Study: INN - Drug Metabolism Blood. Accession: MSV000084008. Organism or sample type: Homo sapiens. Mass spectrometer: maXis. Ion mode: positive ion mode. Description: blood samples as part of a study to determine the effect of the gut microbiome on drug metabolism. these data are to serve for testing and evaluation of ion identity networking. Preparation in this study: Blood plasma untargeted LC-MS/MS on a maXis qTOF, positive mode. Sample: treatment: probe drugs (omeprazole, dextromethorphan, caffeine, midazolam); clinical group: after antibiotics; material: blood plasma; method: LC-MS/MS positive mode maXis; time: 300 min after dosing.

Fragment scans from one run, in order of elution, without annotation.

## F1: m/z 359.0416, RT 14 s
359.042:100 269.045:16 96.922:10 301.034:9 232.891:5 112.895:5 199.987:5 98.920:4 106.951:4 80.951:3

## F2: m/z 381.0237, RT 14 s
203.051:100 381.025:87 82.946:25 80.950:17 200.879:14 138.909:13 196.861:12 204.053:11 199.992:11 140.901:9

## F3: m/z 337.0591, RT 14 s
337.060:100 204.022:17 279.055:16 96.922:11 219.028:9 203.075:7 173.139:5 247.066:5 233.051:4 261.048:4

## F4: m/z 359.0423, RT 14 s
359.043:100 269.048:23 301.037:7 204.021:6 255.031:4 199.991:4 257.047:4 315.056:3 132.002:3 160.034:2

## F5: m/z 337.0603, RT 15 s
337.060:100 204.023:13 279.054:8 203.077:5 247.070:4 233.049:3 138.049:3 132.002:3 205.030:2 178.005:2

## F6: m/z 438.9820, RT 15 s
403.005:100 381.024:22 80.949:20 256.819:19 404.005:14 198.860:12 138.906:8 82.946:7 396.993:7 196.863:5

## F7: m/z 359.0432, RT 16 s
359.044:100 269.047:17 301.041:8 199.989:7 204.023:7 315.055:6 255.034:4 226.006:3 287.061:3 134.018:3

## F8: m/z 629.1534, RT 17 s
337.061:100 338.064:14 315.080:13 629.151:6

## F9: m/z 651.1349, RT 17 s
315.078:100 359.044:62 651.134:40 316.083:13 360.049:8 403.007:6 203.051:4 337.059:4

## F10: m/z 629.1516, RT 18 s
337.061:100 338.064:14 315.077:10 629.149:9

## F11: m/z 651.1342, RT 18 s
315.079:100 359.043:58 651.134:21 316.082:11 360.045:8 403.004:5

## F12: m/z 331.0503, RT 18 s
331.050:100 305.067:22 287.055:14 261.078:11 243.072:9 263.059:8 269.045:7 199.070:7 269.110:6 203.051:6

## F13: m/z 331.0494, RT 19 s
331.050:100 305.065:24 287.051:17 243.067:12 199.076:11 225.055:10 261.074:6 218.081:6 207.040:6 307.082:5

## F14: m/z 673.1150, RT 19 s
673.115:100 315.079:76 337.061:66 381.023:32 338.065:19 316.085:14 199.989:11 454.952:8 494.961:6 418.975:6

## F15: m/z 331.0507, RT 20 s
331.053:100 305.066:50 225.052:14 243.063:14 199.076:10 287.054:9 269.037:9 261.082:8 311.013:7 296.045:6

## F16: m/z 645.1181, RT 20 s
353.031:100 354.045:20 645.125:19 315.087:7 353.106:6 577.019:6 337.064:6 372.041:5 289.006:5 635.087:5

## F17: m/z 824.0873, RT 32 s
644.010:100 203.056:21 689.885:13 643.928:10 763.411:10 727.011:9 678.821:9 218.083:9 578.121:9 789.034:9

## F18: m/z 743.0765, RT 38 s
644.015:100 562.084:12 449.448:11 644.087:11 412.950:11 595.094:11 645.003:10 564.424:9 336.088:9 122.058:8

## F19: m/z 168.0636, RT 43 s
121.085:100 120.080:22 84.960:16 122.023:6 125.961:6 94.075:5 161.992:5 133.053:4

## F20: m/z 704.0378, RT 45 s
644.008:100 645.011:19 414.490:8 643.945:8 641.946:7 551.400:7 469.160:6 516.777:5 261.860:5 616.808:5

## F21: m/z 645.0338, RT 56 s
485.912:100 264.084:98 350.905:98 487.172:84 462.976:74 535.574:74 552.854:70 501.889:67 218.972:63 569.823:58

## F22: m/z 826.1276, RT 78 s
622.024:100 205.091:19 540.009:18 623.044:16 188.072:15 566.929:14 249.060:14 552.893:12 742.766:11 644.052:11

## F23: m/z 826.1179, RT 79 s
622.027:100 205.096:34 188.068:29 462.521:12 644.002:10 249.057:10 189.073:9 540.011:9 633.061:9 623.033:9

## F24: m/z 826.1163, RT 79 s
622.031:100 205.099:57 644.009:17 203.055:14 249.065:11 379.017:10 508.572:10 393.919:9 250.064:9 463.067:9

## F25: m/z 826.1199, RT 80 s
622.029:100 205.097:30 188.068:15 623.041:15 644.041:8 474.861:5 643.990:5 563.040:4 247.923:4 560.086:4

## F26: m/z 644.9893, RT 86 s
227.080:100 469.122:27 487.946:24 421.099:23 513.868:23 249.069:22 375.030:21 624.926:20 261.056:19 602.037:18

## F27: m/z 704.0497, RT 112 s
644.012:100 645.014:15 643.947:13 421.060:6 616.922:5 336.907:4 480.927:4 566.450:4 582.008:4 622.060:4

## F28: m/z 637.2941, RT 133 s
637.299:100 258.185:61 259.185:18 204.087:10 464.088:8 174.023:7 538.907:7 577.902:7 177.066:7 444.970:6

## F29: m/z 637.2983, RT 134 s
637.294:100 258.183:32 259.186:12 434.217:8 516.966:5 579.001:4 199.109:4 501.007:4 508.519:3 622.026:3

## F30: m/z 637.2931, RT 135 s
637.297:100 258.186:40 412.902:13 427.742:11 356.665:9 374.917:9 227.145:9 523.040:9 532.954:9 470.892:9

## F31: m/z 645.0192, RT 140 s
645.022:100 232.984:79 339.652:40 512.875:37 629.201:36 439.160:35 533.037:31 428.830:30 524.931:24 541.212:23

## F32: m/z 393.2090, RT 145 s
393.209:100 288.965:12 162.102:10 318.004:9 321.952:9 144.995:8 270.957:7 302.932:6 325.994:6 217.048:5

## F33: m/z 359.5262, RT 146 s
120.081:100 210.120:64 254.160:39 322.187:35 175.118:29 329.673:19 280.162:18 354.186:18 167.082:17 244.933:15

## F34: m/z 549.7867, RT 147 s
549.791:100 296.148:12 110.072:9 271.173:5 359.959:5 159.091:4 246.112:4 473.243:4 443.174:4 339.160:3

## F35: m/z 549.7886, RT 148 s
549.788:100 110.074:11 296.148:9 159.091:9 169.073:7 175.126:7 540.786:6 543.028:6 324.146:6 382.939:6

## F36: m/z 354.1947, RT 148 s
120.080:100 322.185:57 293.013:35 321.671:24 175.115:18 326.994:18 217.132:17 162.117:14 237.135:14 160.075:13

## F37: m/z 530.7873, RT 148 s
530.787:100 175.122:10 522.288:6 506.257:6 243.037:5 389.179:5 337.145:5 370.713:5 521.770:4 361.195:4

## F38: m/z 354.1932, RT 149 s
120.081:100 210.122:57 322.184:42 348.190:35 175.119:28 293.020:26 326.995:19 254.165:18 195.116:16 217.128:15

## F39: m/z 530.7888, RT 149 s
530.790:100 403.214:16 254.183:13 508.987:13 439.931:12 293.014:11 317.217:10 449.001:10 509.766:10 246.130:10

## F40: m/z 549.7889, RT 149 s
549.785:100 296.150:16 110.075:12 159.089:11 522.535:9 548.127:7 477.970:7 210.908:7 243.104:7 458.870:6

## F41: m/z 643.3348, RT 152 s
618.826:100 634.333:69 640.867:67 493.978:65 318.995:63 226.046:61 454.921:61 442.146:59 332.852:57 424.881:55

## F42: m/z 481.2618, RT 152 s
481.260:100 86.099:18 298.699:17 164.926:12 201.055:8 262.141:7 479.282:7 159.089:5 273.019:5 294.872:5

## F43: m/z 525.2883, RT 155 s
525.285:100 421.903:9 434.888:8 326.008:8 153.103:7 506.145:7 397.281:7 406.102:7 441.953:6 296.972:6

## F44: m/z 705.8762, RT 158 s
644.008:100 568.655:29 568.331:28 645.038:25 491.276:23 703.897:21 173.128:17 201.125:13 228.124:13 492.279:13

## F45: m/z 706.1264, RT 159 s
644.007:100 644.997:18 587.009:11 594.985:11 686.174:10 138.055:9 430.270:9 703.893:9 297.208:9 566.892:8

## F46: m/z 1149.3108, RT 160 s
343.198:100 1149.314:70 1131.027:66 940.477:43 226.958:42 389.214:41 1083.518:41 1138.692:40 1147.683:39 86.096:37

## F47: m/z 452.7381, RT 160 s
263.136:100 264.142:32 435.327:27 370.207:24 321.670:19 120.081:16 346.901:15 403.114:15 356.203:14 383.994:14

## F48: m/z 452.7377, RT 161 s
263.143:100 264.143:49 348.200:20 452.736:18 370.703:18 254.168:14 140.068:12 350.173:12 195.112:11 265.151:11

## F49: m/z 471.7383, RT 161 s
132.106:100 245.185:65 86.096:62 216.102:44 406.692:38 255.092:36 188.073:35 452.953:33 371.020:32 87.101:31

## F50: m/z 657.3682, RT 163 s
657.366:100 604.135:10 596.292:10 569.889:9 558.036:9 437.216:9 504.073:8 515.003:8 566.993:8 420.863:8

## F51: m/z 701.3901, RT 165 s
644.014:100 701.394:79 645.015:12 306.952:12 640.754:9 698.189:8 373.144:7 406.869:7 423.996:7 566.883:7

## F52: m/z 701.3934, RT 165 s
644.010:100 701.391:35 645.022:10 360.882:8 135.003:7 436.968:6 500.883:6 523.986:6 682.373:6 595.327:6

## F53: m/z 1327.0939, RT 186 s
274.090:100 138.055:94 366.139:85 204.085:37 292.105:36 1314.239:26 1106.473:24 1307.631:24 126.052:22 1317.889:21

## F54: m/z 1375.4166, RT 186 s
366.138:100 204.083:66 274.091:66 138.053:60 292.102:37 1361.973:24 1327.439:23 1364.714:22 1373.440:21 1359.754:21

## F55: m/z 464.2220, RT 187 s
464.216:100 288.157:23 297.122:22 240.921:14 405.987:14 337.213:13 322.125:13 405.132:13 462.218:13 443.178:12

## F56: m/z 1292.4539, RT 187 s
366.140:100 274.092:61 138.053:37 292.098:30 204.084:26 918.945:26 657.232:23 1287.530:22 915.293:21 168.065:20

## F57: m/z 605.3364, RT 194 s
357.181:100 605.335:32 180.099:24 303.170:19 358.180:13 603.300:11 254.889:9 514.318:9 182.085:8 295.034:8

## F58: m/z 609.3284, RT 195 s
303.169:100 180.103:92 304.173:24 609.333:22 484.244:21 606.335:16 232.128:14 607.325:10 106.051:10 471.546:10

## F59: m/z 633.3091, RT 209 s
633.311:100 457.279:50 281.244:44 199.020:25 458.282:12 393.313:8 389.264:7 382.314:7 209.098:7 399.319:6

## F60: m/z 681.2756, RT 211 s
299.139:100 429.163:63 430.166:21 658.245:17 411.147:15 370.151:14 553.040:12 650.258:12 393.166:11 207.125:10
